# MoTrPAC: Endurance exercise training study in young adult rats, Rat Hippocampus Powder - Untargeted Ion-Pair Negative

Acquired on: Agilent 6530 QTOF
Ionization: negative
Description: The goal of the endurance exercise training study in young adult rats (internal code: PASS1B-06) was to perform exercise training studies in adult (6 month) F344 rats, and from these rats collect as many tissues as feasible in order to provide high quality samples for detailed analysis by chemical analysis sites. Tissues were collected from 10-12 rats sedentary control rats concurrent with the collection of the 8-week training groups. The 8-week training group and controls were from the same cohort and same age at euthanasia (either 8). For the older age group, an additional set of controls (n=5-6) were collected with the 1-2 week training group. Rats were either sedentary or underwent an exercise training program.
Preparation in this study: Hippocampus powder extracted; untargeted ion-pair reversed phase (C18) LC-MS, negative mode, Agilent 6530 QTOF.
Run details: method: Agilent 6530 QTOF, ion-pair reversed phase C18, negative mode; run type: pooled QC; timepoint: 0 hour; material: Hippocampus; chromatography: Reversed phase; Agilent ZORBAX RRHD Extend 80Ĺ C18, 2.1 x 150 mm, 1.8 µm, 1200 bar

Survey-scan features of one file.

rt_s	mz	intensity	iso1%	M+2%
424	110.986	3.2e3	-	-
424	758.874	1.2e3	-	-
425	346.296	9.7e2	-	-
426	646.884	1.3e3	-	-
426	243.028	1.2e3	-	-
427	672.259	2.3e3	54	-
427	372.959	1.3e3	-	-
428	210.911	3.2e3	-	-
428	1028.025	1.7e3	36	-
428	1051.117	1.4e3	-	-
428	1176.016	1.1e3	-	-
428	498.893	1.1e3	-	-
429	930.049	3.3e3	33	-
429	1029.133	2.3e3	40	-
429	928.117	1.5e3	50	-
429	1138.619	1.4e3	90	-
429	916.035	1.3e3	40	-
429	856.096	1.2e3	-	-
429	1086.138	1.1e3	54	-
430	906.136	4.1e3	39	22
430	908.069	3.5e3	48	-
430	652.046	2.9e3	-	-
430	894.050	2.5e3	48	-
430	812.044	1.8e3	-	-
430	969.185	1.7e3	61	-
430	1131.609	1.1e3	-	-
430	1016.641	1.1e3	-	-
430	696.009	1.1e3	-	-
431	638.024	3.3e3	31	-
431	963.155	2.5e3	37	-
431	601.079	2.1e3	40	-
431	831.122	1.9e3	-	-
431	270.931	1.4e3	-	-
431	1071.632	1.4e3	67	-
431	951.607	1.1e3	-	-
431	1068.627	1.1e3	75	-
432	576.030	3.5e3	28	47
432	982.151	2.6e3	44	-
432	954.613	2.1e3	74	-
432	1012.632	2.1e3	101	-
